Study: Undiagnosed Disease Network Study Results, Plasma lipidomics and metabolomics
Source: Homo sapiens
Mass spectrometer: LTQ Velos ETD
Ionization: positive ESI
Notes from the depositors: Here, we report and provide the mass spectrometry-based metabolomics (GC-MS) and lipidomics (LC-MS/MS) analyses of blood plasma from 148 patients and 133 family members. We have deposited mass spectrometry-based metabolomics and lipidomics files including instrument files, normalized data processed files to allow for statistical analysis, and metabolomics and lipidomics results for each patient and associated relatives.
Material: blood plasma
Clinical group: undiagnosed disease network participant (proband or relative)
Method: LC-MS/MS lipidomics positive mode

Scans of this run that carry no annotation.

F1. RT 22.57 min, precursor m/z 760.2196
|mass|norm. int.|
|:-:|:-:|
|149.0449|62|
|184.0734|85|
|221.0845|56|
|281.0514|100|
|282.0518|38|
|283.0484|51|
|299.0619|62|
|301.0591|29|
|341.0178|54|
|343.0157|41|
|355.0703|41|
|357.0677|38|
|359.0287|35|
|361.0263|28|
|415.0369|41|
|416.0375|30|
|417.0349|55|
|431.0870|29|

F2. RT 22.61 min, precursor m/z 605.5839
|mass|norm. int.|
|:-:|:-:|
|299.1642|79|
|300.1466|4|
|345.2473|3|
|346.2564|70|
|569.5282|4|
|570.4626|84|
|586.8969|2|
|588.4344|100|

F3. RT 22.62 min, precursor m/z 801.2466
|mass|norm. int.|
|:-:|:-:|
|183.9691|100|
|184.9375|16|
|185.9750|2|
|782.0502|2|
|782.6529|19|
|783.6423|4|

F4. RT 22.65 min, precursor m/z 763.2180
|mass|norm. int.|
|:-:|:-:|
|146.9819|22|
|149.0448|36|
|151.0415|19|
|184.0733|100|
|223.0808|17|
|281.0514|19|
|282.0516|21|
|283.0484|34|
|284.0493|18|
|294.3155|27|
|301.0593|21|
|343.0154|24|
|344.0157|18|
|361.0261|17|
|417.0347|16|
|418.0353|17|
|638.5847|85|
|639.5880|38|

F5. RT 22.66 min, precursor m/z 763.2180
|mass|norm. int.|
|:-:|:-:|
|183.9850|14|
|280.9784|22|
|281.9824|24|
|283.0108|42|
|284.0194|24|
|284.9774|11|
|430.1041|7|
|431.0728|15|
|432.0298|22|
|433.0276|12|
|434.0746|11|
|504.0582|8|
|505.0169|16|
|506.0115|39|
|507.0466|27|
|508.0416|27|
|638.4974|100|
|639.5174|45|

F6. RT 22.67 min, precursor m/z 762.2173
|mass|norm. int.|
|:-:|:-:|
|149.0448|54|
|151.0416|23|
|184.0733|100|
|221.0844|28|
|223.0803|22|
|281.0508|45|
|282.0517|25|
|283.0482|52|
|284.0490|17|
|294.3155|18|
|299.0613|31|
|301.0588|32|
|343.0152|42|
|357.0688|22|
|361.0274|22|
|417.0334|30|
|419.0309|20|
|638.5836|31|

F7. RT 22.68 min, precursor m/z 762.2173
|mass|norm. int.|
|:-:|:-:|
|183.9615|34|
|280.9829|62|
|281.9255|45|
|282.9617|100|
|283.9949|30|
|284.9990|16|
|300.9460|16|
|342.9933|17|
|356.9926|20|
|430.0060|18|
|431.0117|62|
|431.9964|34|
|432.9890|39|
|504.0195|22|
|505.0126|88|
|506.0248|61|
|506.9878|94|
|638.5510|79|

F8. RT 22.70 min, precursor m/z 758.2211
|mass|norm. int.|
|:-:|:-:|
|147.0656|19|
|149.0448|60|
|184.0733|8|
|207.0321|11|
|221.0843|49|
|225.0428|25|
|239.0952|14|
|281.0511|100|
|285.0096|12|
|299.0616|64|
|326.9660|12|
|341.0175|70|
|344.9762|13|
|355.0697|47|
|359.0286|48|
|415.0367|53|
|429.0880|19|
|475.0037|8|

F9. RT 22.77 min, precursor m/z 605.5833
|mass|norm. int.|
|:-:|:-:|
|150.9816|2|
|193.1671|1|
|264.0932|5|
|265.3028|10|
|299.2451|69|
|300.2139|4|
|346.2930|62|
|517.4187|2|
|531.5109|2|
|545.3814|3|
|549.1322|4|
|561.4735|2|
|569.5103|9|
|570.5280|76|
|575.5910|4|
|586.6226|2|
|587.5162|29|
|588.4955|100|

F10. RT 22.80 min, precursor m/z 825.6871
|mass|norm. int.|
|:-:|:-:|
|183.9631|100|
|184.9792|2|
|642.5264|5|
|764.5823|1|
|765.5070|11|
|766.4816|37|
|795.4169|4|
|796.3937|4|
|807.5713|23|

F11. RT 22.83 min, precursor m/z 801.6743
|mass|norm. int.|
|:-:|:-:|
|184.0328|100|
|185.0395|19|
|185.9973|6|
|782.7116|8|
|783.6329|16|

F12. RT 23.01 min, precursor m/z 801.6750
|mass|norm. int.|
|:-:|:-:|
|184.0020|100|
|185.0078|16|
|186.0951|2|
|442.3275|1|
|660.5766|2|
|759.5469|3|
|782.6346|7|
|783.6399|12|

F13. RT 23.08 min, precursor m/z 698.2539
|mass|norm. int.|
|:-:|:-:|
|147.0656|16|
|149.0449|48|
|167.0554|5|
|207.0324|25|
|209.0114|4|
|221.0844|100|
|225.0429|64|
|227.0226|1|
|239.0951|29|
|281.0512|43|
|285.0093|2|
|295.1032|28|
|299.0616|28|
|313.1132|3|
|341.0185|2|
|355.0701|10|
|369.1222|9|
|415.0327|1|

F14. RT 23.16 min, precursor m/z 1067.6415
|mass|norm. int.|
|:-:|:-:|
|731.2633|1|
|787.3326|12|
|843.3942|66|
|899.4570|87|
|955.5193|100|
|1011.5817|24|
|1067.6431|2|

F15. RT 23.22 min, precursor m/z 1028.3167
|mass|norm. int.|
|:-:|:-:|
|149.0453|2|
|163.0609|4|
|207.0332|2|
|207.0681|4|
|213.0831|1|
|223.0638|6|
|225.0426|2|
|237.0793|100|
|238.0798|25|
|239.0760|15|
|281.0504|1|
|299.0643|1|
|311.0988|5|
|327.1855|1|
|461.8375|1|
|501.2986|1|
|745.1302|1|
|852.8641|1|

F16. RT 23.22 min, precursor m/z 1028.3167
|mass|norm. int.|
|:-:|:-:|
|237.0306|12|
|238.0737|2|
|239.0395|2|
|311.1037|2|
|371.2321|1|
|533.2093|1|
|682.2802|1|
|683.1948|2|
|755.0398|2|
|756.3154|2|
|757.2347|4|
|977.0284|1|
|978.3987|26|
|979.1734|100|

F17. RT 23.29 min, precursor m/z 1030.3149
|mass|norm. int.|
|:-:|:-:|
|130.0366|3|
|138.1721|3|
|149.0454|3|
|163.0606|7|
|202.9869|3|
|223.0641|8|
|224.0636|3|
|225.0522|4|
|237.0794|100|
|238.0798|41|
|239.0757|45|
|240.0783|6|
|312.1017|3|
|355.8536|3|
|512.1388|3|
|533.3990|3|
|704.4659|3|
|951.1220|3|

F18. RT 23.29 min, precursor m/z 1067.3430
|mass|norm. int.|
|:-:|:-:|
|575.5510|1|
|881.2150|3|
|900.0513|5|
|956.5025|15|
|957.5378|17|
|958.3279|1|
|1009.5530|1|
|1012.5508|44|
|1013.4971|100|
|1014.3718|3|
|1037.3220|4|

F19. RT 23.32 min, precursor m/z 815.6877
|mass|norm. int.|
|:-:|:-:|
|184.0188|100|
|185.0214|31|
|186.0368|8|
|513.6187|1|
|691.6303|2|
|797.6133|30|
|806.3588|3|

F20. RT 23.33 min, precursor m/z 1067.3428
|mass|norm. int.|
|:-:|:-:|
|900.6194|2|
|955.4869|4|
|956.4527|20|
|1011.4745|20|
|1012.4821|100|
|1013.3331|1|
|1032.7180|1|

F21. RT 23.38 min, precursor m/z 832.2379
|mass|norm. int.|
|:-:|:-:|
|147.0657|10|
|149.0449|30|
|207.0324|7|
|221.0845|47|
|225.0430|16|
|239.0952|13|
|266.9992|11|
|281.0514|47|
|285.0099|19|
|299.0619|32|
|326.9664|6|
|341.0179|27|
|344.9767|7|
|355.0702|100|
|359.0287|19|
|400.9847|13|
|415.0370|25|
|429.0883|6|

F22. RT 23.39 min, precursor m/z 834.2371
|mass|norm. int.|
|:-:|:-:|
|149.0448|52|
|221.0843|68|
|222.0852|18|
|225.0428|23|
|239.0953|19|
|281.0511|61|
|282.0515|22|
|283.0483|20|
|285.0097|25|
|299.0616|39|
|341.0173|27|
|343.0157|18|
|355.0699|100|
|356.0703|54|
|357.0675|69|
|359.0288|18|
|415.0367|19|
|417.0345|21|

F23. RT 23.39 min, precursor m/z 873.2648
|mass|norm. int.|
|:-:|:-:|
|269.2105|3|
|309.3802|4|
|595.4444|2|
|689.7488|6|
|690.6011|5|
|787.8622|4|
|788.6503|5|
|812.6246|3|
|813.5504|100|
|814.5872|67|
|815.4852|3|
|826.5778|4|
|835.6568|4|
|843.6490|22|
|854.8371|18|
|855.7623|12|
|856.6761|4|
|863.9413|3|

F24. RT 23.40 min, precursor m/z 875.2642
|mass|norm. int.|
|:-:|:-:|
|309.3198|2|
|565.3878|3|
|692.0272|5|
|692.6348|12|
|815.5779|100|
|816.5458|66|
|831.4352|2|
|832.7764|4|
|833.3840|4|
|835.6613|22|
|836.7057|12|
|838.8325|3|
|839.7263|2|
|844.6871|6|
|845.3629|4|
|857.3266|4|
|857.9269|2|
|862.6708|2|

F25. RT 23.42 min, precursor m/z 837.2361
|mass|norm. int.|
|:-:|:-:|
|355.0280|2|
|356.0094|2|
|357.0021|5|
|358.0012|4|
|358.9999|2|
|653.5679|5|
|654.5260|1|
|776.7250|12|
|777.5480|100|
|778.5005|23|

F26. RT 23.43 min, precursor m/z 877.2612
|mass|norm. int.|
|:-:|:-:|
|184.0666|100|
|383.1853|4|
|528.3472|4|
|630.7311|5|
|693.5023|10|
|694.6613|14|
|719.4841|5|
|774.5549|5|
|817.0204|5|
|817.7011|33|
|818.6047|14|
|832.5620|8|
|835.6422|7|
|837.5786|6|
|847.4044|10|
|848.5144|8|
|859.5255|7|
|860.5911|5|

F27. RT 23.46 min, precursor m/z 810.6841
|mass|norm. int.|
|:-:|:-:|
|146.9819|16|
|184.0733|33|
|263.2553|1|
|587.5958|3|
|604.5938|1|
|605.6086|2|
|626.5844|40|
|627.5880|100|
|750.5775|15|
|751.5814|50|

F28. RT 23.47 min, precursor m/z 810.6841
|mass|norm. int.|
|:-:|:-:|
|183.9597|1|
|626.5455|5|
|627.4991|5|
|629.8929|2|
|630.5486|12|
|648.5760|3|
|669.5878|3|
|750.4929|100|
|751.4697|92|
|752.0975|2|
|792.5184|46|

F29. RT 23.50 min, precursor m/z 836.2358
|mass|norm. int.|
|:-:|:-:|
|146.9818|14|
|149.0449|4|
|221.0844|3|
|281.0520|2|
|283.0497|2|
|299.0632|2|
|301.0600|2|
|355.0694|3|
|356.0715|3|
|357.0673|6|
|359.0638|2|
|417.0349|2|
|612.6075|3|
|630.6178|2|
|652.6006|100|
|653.6036|41|
|776.5933|29|
|777.5955|14|

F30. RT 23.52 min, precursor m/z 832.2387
|mass|norm. int.|
|:-:|:-:|
|147.0656|10|
|149.0449|33|
|207.0322|7|
|221.0844|50|
|225.0430|18|
|239.0952|14|
|266.9988|12|
|281.0513|48|
|285.0098|20|
|299.0620|31|
|326.9657|6|
|341.0176|26|
|344.9767|7|
|355.0701|100|
|359.0285|16|
|400.9846|13|
|415.0369|26|
|429.0899|8|
